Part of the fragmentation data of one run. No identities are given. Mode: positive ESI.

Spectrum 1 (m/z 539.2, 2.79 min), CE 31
377.2 1.000

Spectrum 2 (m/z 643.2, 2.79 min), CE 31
379.3 0.101, 450.3 0.157, 551.3 0.105, 580.8 0.067, 586.7 0.543, 587.3 0.666, 598.7 0.072, 618.8 0.052, 619.5 1.000, 624.0 0.051

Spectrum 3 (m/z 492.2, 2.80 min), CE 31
165.1 0.143, 242.1 0.104, 259.1 0.404, 276.1 1.000, 277.2 0.120, 441.2 0.066, 458.0 0.087, 474.7 0.100, 483.2 0.290, 484.1 0.094

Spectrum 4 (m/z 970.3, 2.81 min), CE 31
926.1 0.308, 929.6 0.470, 930.4 0.373, 940.0 0.446, 941.0 0.373, 943.9 1.000, 944.7 0.253, 947.1 0.264, 957.6 0.268, 959.8 0.301

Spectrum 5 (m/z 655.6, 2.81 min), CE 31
223.2 0.068, 259.1 0.129, 276.1 0.286, 558.0 0.091, 564.0 1.000, 591.9 0.084, 609.8 0.090, 630.4 0.112, 642.6 0.065, 644.1 0.265

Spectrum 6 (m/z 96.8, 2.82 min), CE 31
55.1 0.469, 67.2 0.078, 68.5 0.202, 69.2 1.000, 79.1 0.992, 97.1 0.096

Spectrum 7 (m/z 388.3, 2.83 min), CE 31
371.2 1.000

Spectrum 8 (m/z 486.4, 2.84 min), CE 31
165.2 0.201, 242.1 0.090, 259.1 0.396, 276.1 1.000, 277.2 0.184, 440.5 0.098, 445.2 0.103, 449.6 0.065, 467.5 0.156, 477.6 0.134

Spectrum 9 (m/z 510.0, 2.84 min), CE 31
177.1 0.250, 205.0 0.233, 206.0 0.034, 333.1 0.132, 449.4 0.063, 454.5 1.000, 458.7 0.880, 459.6 0.080, 495.3 0.037, 501.0 0.084

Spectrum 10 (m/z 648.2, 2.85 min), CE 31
259.1 0.155, 276.1 0.501, 277.2 0.086, 531.3 0.069, 556.0 0.787, 556.6 1.000, 593.3 0.116, 599.3 0.224, 623.1 0.240, 636.4 0.329

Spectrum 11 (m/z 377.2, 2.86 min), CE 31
243.1 1.000, 244.2 0.136, 359.2 0.149, 360.3 0.031

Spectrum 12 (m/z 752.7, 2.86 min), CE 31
377.2 0.506, 670.0 0.671, 679.0 1.000, 697.8 0.302, 705.2 0.288, 714.1 0.333, 723.0 0.285, 733.0 0.361, 736.2 0.529, 739.6 0.498

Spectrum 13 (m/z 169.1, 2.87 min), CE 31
150.1 0.547, 151.1 1.000, 152.1 0.053

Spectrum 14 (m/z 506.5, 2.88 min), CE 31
177.1 0.257, 205.0 0.257, 206.2 0.041, 333.1 0.172, 446.5 0.036, 449.4 0.055, 450.9 1.000, 455.3 0.933, 488.8 0.101, 497.7 0.101

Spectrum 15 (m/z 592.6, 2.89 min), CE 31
217.2 0.081, 245.1 0.180, 416.2 0.076, 483.9 0.086, 526.8 0.077, 531.5 0.242, 559.4 1.000, 563.3 0.097, 579.2 0.382, 583.5 0.425

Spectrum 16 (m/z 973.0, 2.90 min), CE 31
925.2 0.143, 929.0 0.204, 932.4 0.485, 938.8 0.165, 943.1 0.404, 944.1 0.224, 946.9 1.000, 949.9 0.179, 960.4 0.183, 962.3 0.216

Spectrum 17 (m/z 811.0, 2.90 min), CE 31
774.3 0.260, 776.7 0.468, 777.5 0.379, 786.2 0.545, 788.7 0.541, 789.4 1.000, 791.9 0.506, 797.7 0.292, 798.9 0.305, 800.0 0.623

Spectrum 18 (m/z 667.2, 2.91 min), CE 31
531.4 0.092, 556.4 0.247, 592.6 0.149, 593.3 1.000, 599.0 0.195, 618.5 0.170, 642.0 0.370, 644.6 0.070, 650.3 0.066, 655.1 0.126

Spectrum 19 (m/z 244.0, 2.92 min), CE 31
198.1 1.000, 226.9 0.075

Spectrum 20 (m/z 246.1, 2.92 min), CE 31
199.2 0.083, 200.0 1.000, 228.9 0.074

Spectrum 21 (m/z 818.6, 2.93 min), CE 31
559.1 0.196, 644.7 0.552, 645.3 0.146, 681.7 0.210, 755.4 0.411, 763.6 0.199, 767.7 0.158, 768.5 1.000, 793.7 0.714, 805.1 0.172

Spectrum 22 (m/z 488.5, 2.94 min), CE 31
198.1 0.176, 200.0 0.166, 244.0 1.000, 245.0 0.190, 246.1 0.654, 304.2 0.150, 316.2 0.059, 428.2 0.042, 470.2 0.157, 471.1 0.037

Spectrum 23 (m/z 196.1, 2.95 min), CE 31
150.2 0.064, 164.0 0.078, 178.0 1.000

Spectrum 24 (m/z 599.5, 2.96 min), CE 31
217.2 0.081, 245.0 0.178, 416.1 0.049, 493.1 0.064, 538.4 0.338, 562.6 0.103, 568.7 1.000, 585.8 0.101, 586.4 0.205, 590.5 0.387

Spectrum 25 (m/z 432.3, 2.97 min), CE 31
415.2 1.000

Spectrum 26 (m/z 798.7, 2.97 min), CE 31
563.1 0.253, 674.3 0.241, 711.4 0.360, 717.3 0.626, 753.0 0.449, 754.6 0.528, 760.6 0.489, 781.3 0.224, 786.8 1.000, 787.7 0.725

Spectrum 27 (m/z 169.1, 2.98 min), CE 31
150.1 0.495, 151.1 1.000

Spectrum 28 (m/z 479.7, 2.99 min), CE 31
245.0 0.063, 268.3 0.129, 337.6 0.198, 346.3 0.529, 416.1 0.073, 426.8 1.000, 454.5 0.138, 458.9 0.127, 461.5 0.044, 469.1 0.076

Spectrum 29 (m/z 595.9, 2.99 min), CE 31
245.1 0.172, 534.5 0.107, 535.1 0.177, 563.1 0.142, 564.1 1.000, 568.7 0.108, 582.1 0.093, 582.9 0.315, 586.3 0.131, 587.0 0.375

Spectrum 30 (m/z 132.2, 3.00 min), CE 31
86.1 1.000

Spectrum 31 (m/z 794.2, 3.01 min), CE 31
674.3 0.219, 707.1 0.207, 712.7 0.462, 713.6 0.178, 732.7 0.203, 748.2 0.200, 749.3 0.218, 750.0 0.177, 755.8 0.199, 782.2 1.000

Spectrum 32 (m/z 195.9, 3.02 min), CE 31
163.9 1.000, 177.1 0.053, 178.0 0.075

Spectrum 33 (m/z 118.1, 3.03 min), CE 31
72.1 1.000

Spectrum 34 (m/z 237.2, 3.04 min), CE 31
178.1 0.219, 195.0 1.000, 196.1 0.094, 219.3 0.034, 220.1 0.222, 221.0 0.031

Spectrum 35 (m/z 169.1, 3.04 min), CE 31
141.1 0.032, 150.1 0.557, 151.1 1.000

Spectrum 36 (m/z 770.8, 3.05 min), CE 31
600.2 0.078, 608.4 0.163, 693.1 0.262, 693.7 0.471, 699.1 0.099, 717.1 0.369, 720.4 0.151, 724.4 0.213, 726.1 0.506, 726.8 1.000

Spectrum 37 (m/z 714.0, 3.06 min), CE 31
523.4 0.032, 638.6 0.031, 642.5 0.047, 664.0 0.111, 669.3 0.048, 672.9 0.058, 675.3 1.000, 676.5 0.048, 679.3 0.033, 701.6 0.047

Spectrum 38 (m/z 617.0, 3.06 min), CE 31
304.8 1.000, 394.3 0.047, 395.2 0.074, 412.3 0.047, 511.4 0.055, 569.3 0.057, 587.1 0.083, 591.5 0.051, 608.4 0.750, 609.3 0.115

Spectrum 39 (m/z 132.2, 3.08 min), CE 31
86.2 1.000

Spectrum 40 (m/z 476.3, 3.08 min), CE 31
459.2 1.000

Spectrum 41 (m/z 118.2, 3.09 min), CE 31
72.1 1.000

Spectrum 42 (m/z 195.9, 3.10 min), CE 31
163.9 1.000, 177.1 0.063, 178.0 0.073

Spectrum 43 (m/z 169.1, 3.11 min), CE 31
141.1 0.037, 150.1 0.604, 151.1 1.000

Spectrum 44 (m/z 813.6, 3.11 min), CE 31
693.3 0.343, 693.9 0.116, 699.1 0.076, 717.2 0.357, 720.1 0.076, 726.5 1.000, 766.4 0.151, 778.4 0.194, 790.9 0.180, 791.5 0.293

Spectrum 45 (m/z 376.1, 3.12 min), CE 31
358.1 1.000

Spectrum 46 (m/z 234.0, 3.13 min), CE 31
217.1 1.000

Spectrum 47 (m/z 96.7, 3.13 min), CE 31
55.0 0.315, 67.0 0.061, 68.3 0.148, 69.1 0.755, 79.1 1.000

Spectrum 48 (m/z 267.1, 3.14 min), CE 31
207.1 0.039, 208.1 0.252, 225.1 1.000, 226.1 0.040, 249.1 0.280, 250.1 0.170

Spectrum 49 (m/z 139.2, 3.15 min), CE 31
83.2 0.106, 93.2 0.059, 95.2 0.077, 107.1 0.074, 110.2 0.101, 111.1 0.719, 112.2 0.068, 121.2 1.000, 122.2 0.059, 139.2 0.712

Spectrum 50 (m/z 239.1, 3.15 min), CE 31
119.2 0.078, 133.2 0.065, 163.2 0.270, 192.1 1.000, 193.2 0.456, 194.1 0.176, 195.0 0.153, 207.1 0.166, 220.1 0.200, 221.1 0.271

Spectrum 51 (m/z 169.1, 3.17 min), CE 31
141.2 0.043, 150.2 0.635, 151.1 1.000

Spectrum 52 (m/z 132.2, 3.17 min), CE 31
86.1 1.000

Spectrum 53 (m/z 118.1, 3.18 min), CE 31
72.1 1.000

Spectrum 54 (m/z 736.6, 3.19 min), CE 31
257.3 0.087, 275.2 0.118, 325.1 0.261, 454.3 0.120, 471.3 1.000, 472.3 0.182, 570.3 0.110, 700.0 0.112, 717.1 0.261, 721.4 0.076

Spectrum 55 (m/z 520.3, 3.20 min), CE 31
503.2 1.000

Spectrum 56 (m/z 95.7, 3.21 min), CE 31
67.1 1.000, 68.1 0.247, 79.0 0.035, 95.3 0.250

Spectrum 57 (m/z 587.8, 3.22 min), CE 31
519.8 0.033, 529.8 0.115, 562.9 1.000

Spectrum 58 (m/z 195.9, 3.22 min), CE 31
149.1 0.068, 164.0 1.000, 177.2 0.056, 178.1 0.043

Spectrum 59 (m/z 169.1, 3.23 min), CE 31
141.1 0.044, 150.1 0.765, 151.1 1.000

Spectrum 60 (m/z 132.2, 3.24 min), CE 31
86.1 1.000

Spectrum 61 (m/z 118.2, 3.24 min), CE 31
72.1 1.000

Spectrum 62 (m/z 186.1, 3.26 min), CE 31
110.0 0.889, 111.1 0.104, 123.2 0.136, 139.2 0.135, 140.1 0.160, 157.1 0.159, 167.1 1.000, 168.2 0.392, 169.0 0.686, 170.1 0.180

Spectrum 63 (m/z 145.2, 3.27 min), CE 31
85.1 1.000, 86.2 0.070, 89.1 0.217, 99.1 0.054, 101.0 0.034, 103.2 0.048, 127.1 0.597

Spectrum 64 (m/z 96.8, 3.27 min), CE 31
55.1 0.315, 67.0 0.066, 69.1 1.000, 79.2 0.907

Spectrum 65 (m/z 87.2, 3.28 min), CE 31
69.1 1.000

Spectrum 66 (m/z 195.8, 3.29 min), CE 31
163.9 1.000, 177.1 0.047, 178.1 0.045

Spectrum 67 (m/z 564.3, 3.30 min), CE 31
547.1 1.000

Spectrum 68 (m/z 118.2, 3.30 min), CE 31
72.1 1.000

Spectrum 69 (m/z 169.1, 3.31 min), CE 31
137.0 0.054, 141.2 0.089, 150.1 0.784, 151.1 1.000

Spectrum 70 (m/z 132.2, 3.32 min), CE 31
86.2 1.000

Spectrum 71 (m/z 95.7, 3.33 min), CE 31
67.1 1.000, 68.0 0.260, 81.1 0.246

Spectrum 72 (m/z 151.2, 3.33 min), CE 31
123.0 1.000, 124.1 0.336

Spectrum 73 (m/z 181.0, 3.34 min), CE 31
133.1 0.559, 134.1 0.979, 135.1 0.239, 138.1 0.034, 149.0 1.000, 152.1 0.051, 153.0 0.038, 162.1 0.113, 163.1 0.279, 164.2 0.060

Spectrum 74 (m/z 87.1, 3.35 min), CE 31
69.1 1.000

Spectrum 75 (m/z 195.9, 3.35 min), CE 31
163.9 1.000, 177.1 0.046, 178.1 0.059

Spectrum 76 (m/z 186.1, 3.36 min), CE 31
110.2 1.000, 111.2 0.118, 139.1 0.252, 140.1 0.481, 153.9 0.097, 157.1 0.169, 167.1 0.880, 168.1 0.268, 169.0 0.446, 170.0 0.126

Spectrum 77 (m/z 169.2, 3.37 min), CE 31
124.1 0.054, 137.1 0.044, 141.2 0.065, 150.1 0.817, 151.1 1.000

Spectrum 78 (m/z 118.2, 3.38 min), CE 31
72.1 1.000

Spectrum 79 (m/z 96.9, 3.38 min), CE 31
55.1 0.554, 69.1 0.771, 79.1 1.000, 88.2 0.044, 97.1 0.040

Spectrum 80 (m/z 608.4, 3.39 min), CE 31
591.2 1.000

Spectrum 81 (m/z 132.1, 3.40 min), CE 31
86.1 1.000

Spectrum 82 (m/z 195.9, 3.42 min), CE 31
164.0 1.000, 177.1 0.047, 178.1 0.069

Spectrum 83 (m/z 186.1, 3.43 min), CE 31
110.1 0.804, 139.1 0.142, 140.1 0.088, 143.1 0.069, 154.0 0.074, 157.0 0.149, 167.1 1.000, 168.1 0.301, 169.1 0.368, 170.0 0.124

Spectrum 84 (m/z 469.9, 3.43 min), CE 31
396.1 1.000, 397.2 0.212, 423.1 0.187, 424.1 0.065, 425.2 0.033, 442.1 0.033, 451.3 0.106, 452.1 0.285, 453.2 0.083, 460.7 0.034

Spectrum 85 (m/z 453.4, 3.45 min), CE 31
209.2 0.108, 210.2 0.039, 226.3 0.052, 336.3 0.069, 435.3 1.000, 436.4 0.338

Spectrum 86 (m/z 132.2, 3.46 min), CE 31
86.1 1.000

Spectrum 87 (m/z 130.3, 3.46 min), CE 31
57.2 0.395, 71.1 1.000, 84.1 0.137, 102.1 0.048, 112.1 0.095, 113.1 0.118

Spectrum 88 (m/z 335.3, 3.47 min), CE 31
318.2 0.489, 326.6 1.000

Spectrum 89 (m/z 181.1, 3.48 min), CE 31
133.1 0.545, 134.1 1.000, 135.1 0.286, 136.2 0.033, 149.0 0.030, 162.0 0.032, 163.0 0.038

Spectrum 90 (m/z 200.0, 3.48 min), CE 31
74.2 0.156, 100.0 0.064, 111.2 0.067, 124.1 0.071, 125.1 0.138, 154.0 0.753, 167.1 0.075, 181.1 0.314, 182.1 1.000, 183.1 0.493

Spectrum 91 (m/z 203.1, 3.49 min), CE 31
102.2 0.036, 156.1 0.194, 158.5 0.247, 159.1 1.000, 160.0 0.096, 166.2 0.055, 176.7 0.035, 184.2 0.052, 185.1 0.184, 186.1 0.069

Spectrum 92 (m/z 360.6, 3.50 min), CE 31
311.2 0.604, 312.2 1.000, 313.2 0.769, 314.3 0.305, 315.3 0.123, 317.1 0.695, 340.2 0.093, 341.2 0.431, 342.2 0.589, 343.0 0.133

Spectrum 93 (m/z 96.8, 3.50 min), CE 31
55.3 0.385, 69.0 1.000, 79.2 0.681

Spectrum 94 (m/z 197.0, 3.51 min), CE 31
124.0 1.000, 150.1 0.067, 151.0 0.064, 163.3 0.147, 164.2 0.161, 165.3 0.081, 168.1 0.107, 178.1 0.276, 179.2 0.255, 180.0 0.141

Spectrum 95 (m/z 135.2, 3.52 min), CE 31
89.1 1.000, 107.2 0.058, 135.1 0.115

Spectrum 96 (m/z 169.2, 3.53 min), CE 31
123.2 0.030, 137.0 0.062, 141.2 0.087, 150.2 0.750, 151.1 1.000

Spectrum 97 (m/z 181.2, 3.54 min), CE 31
132.3 0.043, 133.2 0.600, 134.1 1.000, 135.1 0.273, 149.0 0.111

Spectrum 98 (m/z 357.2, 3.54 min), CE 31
340.2 1.000, 348.6 0.680

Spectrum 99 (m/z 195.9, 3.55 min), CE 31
163.9 1.000, 177.0 0.074, 178.1 0.092

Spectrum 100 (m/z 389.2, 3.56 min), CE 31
312.3 0.106, 313.2 1.000, 314.3 0.074, 324.2 0.063, 325.2 0.500, 326.3 0.052, 343.2 0.174, 370.4 0.118, 371.3 0.838, 372.2 0.110

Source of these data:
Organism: Rattus norvegicus
Acquired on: Thermo Q Exactive Orbitrap
Method: positive mode, reversed phase C18-PFP
Material: brain tissue
This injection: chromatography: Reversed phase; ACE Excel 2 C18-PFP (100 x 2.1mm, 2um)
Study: Cocaine administration and withdrawal
